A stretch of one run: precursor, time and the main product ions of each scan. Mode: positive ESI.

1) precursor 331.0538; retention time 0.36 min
120.0832: 330; 122.0320: 367; 134.9935: 522; 140.0224: 504; 140.8951: 339
156.0782: 348; 162.1328: 312; 166.0997: 431; 169.1064: 348; 173.9936: 302
175.0426: 376; 177.0044: 211; 197.1341: 532; 201.0860: 385; 201.1190: 367
203.7580: 293; 204.0577: 412; 212.1317: 504; 217.0820: 321; 219.0157: 385
228.0426: 339; 228.9782: 367; 242.1507: 412; 243.0652: 449; 254.9508: 293
256.1247: 541; 258.0488: 284; 259.0856: 385; 269.2351: 348; 281.0691: 376
285.2719: 385; 293.2086: 467; 302.1115: 495; 323.7129: 449; 329.1747: 385
331.0537: 999

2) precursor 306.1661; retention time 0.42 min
104.0503: 333; 126.0681: 426; 129.0620: 426; 130.0633: 398; 132.1003: 860
136.9916: 453; 138.9622: 379; 147.0765: 999; 149.0824: 407; 155.9862: 453
157.0568: 342; 159.1161: 351; 160.1294: 407; 167.0500: 481; 174.1537: 435
175.0705: 712; 185.1232: 361; 193.0894: 426; 209.0616: 379; 211.9751: 453
219.1352: 407; 220.1362: 379; 220.1598: 398; 229.1227: 481; 240.0493: 453
241.1205: 398; 245.0362: 389; 246.1527: 398; 252.0040: 444; 259.1624: 324
260.0795: 351; 270.1355: 546; 277.2253: 398; 280.0722: 453; 289.1632: 361
306.1659: 490

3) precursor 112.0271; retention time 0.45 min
88.0155: 465; 94.0126: 415; 98.1006: 514; 103.0217: 969; 110.0959: 673
112.0285: 999

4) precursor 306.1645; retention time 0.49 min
111.0293: 386; 128.0469: 465; 131.1530: 59; 132.1004: 465; 133.1020: 356
147.0753: 890; 148.0833: 415; 157.0571: 603; 162.0291: 148; 163.0364: 346
173.1234: 396; 174.1567: 366; 175.0746: 999; 177.0047: 405; 177.0815: 376
179.0679: 297; 195.0749: 633; 201.1137: 326; 216.0836: 386; 218.0657: 287
219.0101: 326; 219.1313: 841; 220.1264: 524; 227.9798: 129; 245.0709: 346
253.0671: 396; 260.1602: 267; 270.1361: 307; 282.8172: 178; 288.1548: 396
289.1069: 366; 299.0274: 326; 304.1111: 297

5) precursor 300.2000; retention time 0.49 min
109.1043: 351; 112.0213: 314; 119.0844: 472; 123.1118: 268; 131.0595: 333
133.0826: 361; 182.9745: 361; 195.0638: 324; 207.1357: 324; 225.1042: 416
231.0581: 555; 239.1472: 324; 241.2198: 407; 253.2096: 370; 257.2524: 351
258.0556: 592; 258.2538: 305; 283.1725: 999; 286.3220: 194

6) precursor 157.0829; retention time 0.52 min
103.0198: 224; 110.0689: 332; 112.0286: 999; 113.0706: 100; 122.9705: 199
123.1206: 145; 124.1141: 191; 126.0415: 220; 138.0914: 170; 139.0470: 207
139.0775: 182; 157.0850: 390

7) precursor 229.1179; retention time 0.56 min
98.9620: 493; 104.9741: 578; 116.0657: 578; 117.9448: 385; 119.0865: 505
123.0830: 289; 123.1139: 156; 129.0486: 662; 131.0002: 337; 131.8489: 217
136.9755: 433; 145.9308: 578; 150.0513: 457; 151.1136: 385; 153.9796: 482
184.1067: 433; 184.1391: 433; 187.9802: 457; 188.1221: 421; 195.0608: 253
209.0590: 999; 211.0983: 746; 219.0688: 553; 220.0272: 482; 227.1241: 650
227.1720: 517; 229.1182: 493

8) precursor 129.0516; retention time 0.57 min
98.0928: 666; 101.9077: 859; 110.0083: 771; 111.0230: 999; 120.1075: 789
127.0399: 771

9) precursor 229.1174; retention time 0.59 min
75.9978: 41; 102.0686: 479; 109.9479: 398; 116.0013: 357; 116.0635: 284
116.0806: 422; 117.0088: 252; 118.0811: 292; 138.0912: 154; 150.9866: 317
160.1399: 81; 169.0428: 357; 169.0860: 406; 169.9517: 374; 176.8168: 374
182.0577: 430; 183.0338: 284; 183.1103: 999; 184.1124: 268; 185.9830: 447
188.9145: 300; 191.1067: 390; 192.9406: 268; 193.1258: 349; 195.0889: 292
209.0593: 284; 209.1197: 219; 213.0026: 195; 227.0464: 333; 229.1188: 959

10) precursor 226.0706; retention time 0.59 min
118.0873: 412; 124.0033: 367; 124.9737: 385; 125.1027: 532; 130.0523: 302
151.0355: 302; 154.0588: 477; 162.8916: 257; 165.1473: 376; 183.1132: 889
206.1088: 302; 207.0470: 412; 209.0564: 266; 209.1514: 422; 211.1102: 412
212.1466: 73; 226.0688: 999

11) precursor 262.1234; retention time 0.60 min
121.0580: 708; 132.0943: 486; 133.0355: 486; 140.8575: 319; 142.0528: 819
160.9746: 652; 162.1635: 194; 169.0550: 472; 173.0162: 652; 174.9903: 763
177.0021: 486; 181.0897: 486; 188.0678: 222; 197.1205: 749; 199.0953: 166
202.9269: 388; 204.0398: 652; 205.1072: 610; 214.0582: 555; 220.0599: 555
220.9435: 500; 243.0719: 472; 243.1338: 999; 244.1373: 749; 245.1520: 500
245.7725: 180

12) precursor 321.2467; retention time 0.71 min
116.0783: 430; 131.0070: 415; 136.9195: 207; 136.9963: 377; 180.9983: 353
188.0729: 315; 190.1254: 338; 196.9889: 261; 210.9537: 284; 211.0086: 330
228.9658: 999; 229.0235: 346; 229.1189: 384; 229.8916: 138; 229.9670: 69
230.9912: 85; 232.9645: 453; 246.9764: 307; 261.0176: 300; 276.0801: 146
277.0995: 338; 277.1790: 207; 302.1011: 161; 319.2206: 238; 319.2632: 377

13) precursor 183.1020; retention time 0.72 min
95.0129: 272; 119.0756: 272; 123.0762: 251; 124.0540: 482; 125.0312: 412
131.0161: 133; 137.0196: 377; 139.9706: 426; 140.0435: 293; 140.9777: 161
141.9587: 552; 142.9506: 238; 151.0230: 342; 163.9777: 293; 165.0561: 370
181.0749: 405; 181.1677: 363; 183.1016: 999

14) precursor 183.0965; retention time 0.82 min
126.0929: 999; 136.0779: 606; 141.9578: 696; 164.9809: 553; 165.0448: 749
181.0799: 589

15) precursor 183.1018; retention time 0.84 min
97.9627: 132; 110.8720: 150; 115.0535: 187; 115.9625: 66; 120.9134: 128
123.0454: 183; 125.0536: 165; 125.9849: 99; 131.9837: 132; 136.0709: 121
139.0351: 187; 140.0389: 139; 141.9585: 289; 142.9601: 161; 148.0347: 176
152.1452: 172; 152.9687: 157; 153.0548: 102; 159.9659: 165; 161.0576: 194
165.0592: 161; 165.0873: 154; 168.0754: 150; 169.8837: 139; 181.0780: 230
181.1685: 161; 183.0994: 999

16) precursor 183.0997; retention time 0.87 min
87.8962: 194; 124.0628: 218; 128.1525: 20; 139.0701: 69; 141.9528: 146
156.1378: 158; 181.0788: 198; 181.1775: 125; 183.0967: 999

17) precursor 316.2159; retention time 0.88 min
112.0253: 952; 115.1238: 95; 142.9338: 635; 151.0987: 666; 154.9861: 428
162.9827: 460; 165.0573: 587; 182.0304: 159; 182.0733: 999; 209.0587: 666
224.0480: 714; 225.0619: 428; 228.9689: 666; 229.0111: 555; 232.0478: 714
232.9855: 587; 243.0278: 206; 295.1643: 666; 297.1472: 650; 299.0680: 936
303.9230: 793

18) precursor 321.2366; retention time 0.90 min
131.0000: 354; 153.0497: 531; 154.9835: 458; 160.1394: 479; 184.9471: 656
185.0554: 83; 201.1329: 427; 211.1037: 416; 227.0816: 427; 228.9644: 999
229.0230: 510; 229.1104: 416; 246.9775: 416; 247.0588: 385; 263.0856: 312
263.1857: 479; 319.2247: 479

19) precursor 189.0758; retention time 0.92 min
91.0588: 582; 100.9276: 392; 108.9400: 607; 112.0247: 531; 115.0513: 885
118.0641: 493; 124.0208: 556; 128.9513: 493; 131.0001: 430; 143.0719: 645
144.0366: 430; 144.0788: 999; 145.9571: 493; 146.0590: 986; 147.0580: 468
147.9765: 632; 151.0768: 493

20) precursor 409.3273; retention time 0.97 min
120.0810: 439; 136.9637: 308; 153.0597: 392; 160.1320: 411; 199.9748: 458
203.0598: 401; 203.0881: 504; 205.0982: 486; 207.1124: 308; 216.9881: 327
218.1700: 392; 230.0364: 318; 261.1108: 280; 274.9470: 420; 276.1164: 318
300.9399: 84; 316.0602: 290; 389.1193: 149; 390.3687: 290; 393.1931: 318
394.2790: 355; 409.3293: 999

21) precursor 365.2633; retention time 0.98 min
103.8982: 232; 116.1513: 268; 158.9081: 178; 160.1296: 291; 161.1335: 220
205.1098: 274; 229.8374: 36; 232.0210: 244; 232.1530: 636; 233.1652: 291
252.1402: 137; 275.0430: 149; 300.9264: 309; 304.0728: 178; 304.6769: 89
305.1321: 262; 305.9879: 309; 313.0920: 178; 345.0171: 303; 365.2668: 999

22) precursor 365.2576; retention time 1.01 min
127.0332: 350; 142.1262: 400; 146.0630: 529; 160.1323: 469; 161.1360: 350
173.8520: 270; 180.0598: 459; 180.8886: 110; 188.0703: 410; 203.0770: 539
205.1008: 439; 211.0405: 419; 212.7874: 369; 228.0758: 190; 231.9512: 270
232.1058: 369; 232.1572: 999; 233.1621: 190; 247.8670: 260; 265.9635: 480
281.1694: 270; 287.3532: 220; 303.0290: 200; 304.2115: 350; 305.0332: 400
305.1981: 340; 319.0394: 419; 320.9868: 400; 321.2115: 369; 322.2788: 369
337.9452: 430

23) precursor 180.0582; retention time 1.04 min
112.0253: 895; 118.0441: 620; 123.0431: 999; 124.0547: 947; 124.8666: 310
143.1433: 103; 149.0605: 620; 161.0636: 878; 163.0157: 637

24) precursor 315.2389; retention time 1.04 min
108.9337: 109; 130.9978: 818; 133.0329: 745; 149.0533: 890; 153.9596: 563
187.1106: 818; 187.8545: 200; 190.9962: 254; 205.0924: 545; 207.1439: 672
217.1259: 999; 221.0287: 727; 228.0244: 600; 240.1480: 618; 241.0370: 745
260.0313: 182; 294.0338: 345; 296.6810: 582; 313.0668: 582

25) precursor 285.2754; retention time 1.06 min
112.0274: 520; 151.0131: 479; 151.1109: 416; 152.1525: 416; 153.0892: 500
177.1552: 281; 210.1911: 468; 212.0330: 395; 224.1284: 364; 227.0008: 489
229.2220: 479; 239.1436: 395; 240.1357: 458; 253.0634: 437; 266.1287: 541
267.1329: 489; 268.2660: 312; 283.1111: 458; 283.1547: 999; 285.2784: 500

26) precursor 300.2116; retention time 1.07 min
135.1136: 362; 152.1132: 398; 167.0911: 133; 177.1023: 274; 197.0027: 460
209.0616: 141; 226.0333: 442; 229.0292: 345; 238.0370: 300; 239.0267: 265
239.2267: 203; 240.8424: 115; 253.0602: 345; 254.0394: 265; 254.0968: 530
257.2391: 389; 258.2469: 398; 259.9960: 265; 262.9760: 389; 265.1427: 212
267.1817: 548; 270.0487: 327; 283.1768: 999; 283.2083: 133; 295.0378: 274

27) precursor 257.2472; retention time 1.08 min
96.0224: 148; 128.9966: 202; 131.0013: 111; 136.1104: 155; 167.0681: 155
175.0321: 87; 177.0441: 114; 185.9881: 151; 195.1044: 175; 210.9305: 131
214.1102: 128; 239.0053: 168; 239.1503: 999; 240.1521: 158; 254.0904: 128
255.0747: 135; 257.2466: 404

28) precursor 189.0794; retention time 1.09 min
113.9610: 480; 117.0559: 373; 118.0623: 999; 128.9875: 519; 133.9665: 546
139.9706: 573; 143.0696: 573; 144.0711: 652; 145.9259: 613; 147.0628: 599
153.0917: 559; 161.1081: 652; 167.9670: 440; 172.1009: 519; 174.1459: 599
187.1461: 533

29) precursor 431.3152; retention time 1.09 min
169.1970: 172; 183.1035: 483; 283.0444: 494; 297.9611: 290; 301.0574: 494
303.0843: 473; 337.0163: 376; 361.0195: 430; 373.2596: 118; 377.2419: 236
394.0421: 462; 431.3197: 999

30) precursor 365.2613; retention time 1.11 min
82.8891: 333; 111.8654: 243; 118.0658: 222; 125.0958: 238; 146.0558: 227
160.1303: 481; 181.0786: 222; 182.0440: 201; 184.1039: 259; 205.0897: 190
218.1771: 159; 223.8665: 32; 229.1529: 127; 232.1511: 365; 236.9760: 222
245.0021: 243; 277.1161: 259; 305.0242: 243; 307.1934: 206; 309.0414: 148
319.0002: 148; 363.1554: 137; 365.2657: 999

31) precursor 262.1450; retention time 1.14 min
92.9581: 756; 132.0636: 556; 132.1020: 999; 133.0992: 685; 140.0246: 628
178.7898: 642; 183.8851: 770; 191.8277: 243; 198.1132: 671; 200.9186: 200
207.1410: 357; 218.0182: 770; 219.9413: 842; 242.1165: 214; 243.1302: 328

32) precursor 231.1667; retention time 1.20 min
88.0643: 394; 107.0065: 330; 143.9923: 394; 145.0521: 376; 175.1085: 321
183.1120: 522; 184.1147: 220; 185.1558: 174; 187.0481: 834; 188.1739: 458
190.9660: 302; 192.9844: 403; 197.1453: 431; 199.0079: 312; 199.0640: 367
200.2225: 211; 202.1222: 119; 203.0003: 302; 203.1704: 440; 209.0560: 467
210.1335: 367; 211.0391: 605; 214.1568: 385; 229.0260: 458; 229.0801: 403
229.1136: 999; 231.1649: 376

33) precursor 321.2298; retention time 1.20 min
130.9956: 400; 160.1345: 430; 169.0779: 360; 188.1244: 659; 205.0583: 549
211.1127: 490; 211.1821: 220; 228.0246: 210; 228.9668: 999; 229.0158: 370
229.1206: 889; 229.2463: 130; 230.1210: 749; 230.8007: 90; 236.2107: 270
246.9853: 390; 262.0894: 470; 262.9536: 519; 277.0930: 400; 286.1398: 480
301.0470: 140; 301.2284: 400; 306.1617: 350; 321.2327: 340

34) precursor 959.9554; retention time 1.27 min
231.2333: 640; 242.0424: 974; 298.7380: 896; 312.7363: 819; 460.4504: 691
502.0557: 615; 537.8273: 769; 629.8713: 999; 748.0361: 922; 811.7532: 691
812.5472: 948; 856.9844: 819; 924.8321: 743

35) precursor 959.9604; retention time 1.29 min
241.1052: 275; 267.9566: 312; 370.9332: 330; 383.0856: 156; 423.4696: 376
436.7551: 321; 437.9954: 330; 499.0369: 247; 543.1433: 312; 611.8810: 275
765.4506: 238; 783.8731: 266; 954.9283: 92; 959.9666: 999

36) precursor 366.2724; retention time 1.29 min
131.0024: 291; 131.0655: 315; 142.1249: 285; 160.1357: 999; 172.0904: 218
173.1284: 170; 181.0813: 182; 196.1574: 285; 205.0099: 79; 232.1553: 369
233.0708: 236; 234.0014: 121; 251.0099: 327; 270.3106: 163; 285.0401: 273
304.2599: 212; 306.0121: 224; 307.1201: 260; 309.2233: 79; 331.2795: 176
366.2729: 720

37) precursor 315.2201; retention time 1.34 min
106.0492: 651; 179.1901: 232; 194.9911: 507; 221.0273: 999; 232.1935: 289
253.1014: 405; 255.0015: 579; 256.0417: 492; 267.0158: 304; 268.0933: 840
291.0418: 507; 302.9074: 87; 313.0775: 724; 313.1761: 492

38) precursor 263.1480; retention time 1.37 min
79.0110: 216; 101.9682: 201; 131.0024: 221; 132.0980: 266; 133.1018: 191
142.9625: 166; 145.8538: 181; 156.0658: 191; 157.0968: 251; 161.9099: 201
174.9874: 171; 175.0242: 186; 202.0600: 236; 216.9853: 216; 245.0799: 211
246.1247: 166; 261.0916: 181; 261.1328: 999; 261.2813: 45

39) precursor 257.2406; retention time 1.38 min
111.0795: 239; 118.0506: 314; 139.0351: 322; 163.0209: 339; 165.9305: 330
169.0857: 363; 210.1134: 272; 211.0549: 355; 217.0909: 248; 223.0455: 363
237.2365: 429; 238.2399: 355; 239.1480: 999; 239.1839: 116; 239.2270: 83
240.1508: 256; 240.2623: 182; 241.1052: 289; 241.2876: 124; 241.9465: 190
255.1352: 429

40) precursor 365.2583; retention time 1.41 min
123.0408: 100; 127.0733: 118; 131.0659: 239; 142.1240: 118; 144.0399: 50
160.1305: 191; 161.1332: 87; 232.1496: 317; 232.1994: 24; 237.1473: 105
250.2504: 115; 251.0665: 118; 268.8824: 52; 271.1945: 92; 277.0983: 107
305.0794: 105; 325.0495: 94; 365.2613: 999

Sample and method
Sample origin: Homo sapiens
Instrument: maXis
Study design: Skin swabs from many body sites of two healthy volunteers were analysed by LC-MS/MS to map the molecular composition of the skin surface in 3D. Beauty products used by the subjects and blanks are also included.
Material: skin swab
Extract: ethanol-water (1:1)
Clinical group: healthy
Method: electrospray ionization (positive), C18 reverse phase, maXis Impact
Data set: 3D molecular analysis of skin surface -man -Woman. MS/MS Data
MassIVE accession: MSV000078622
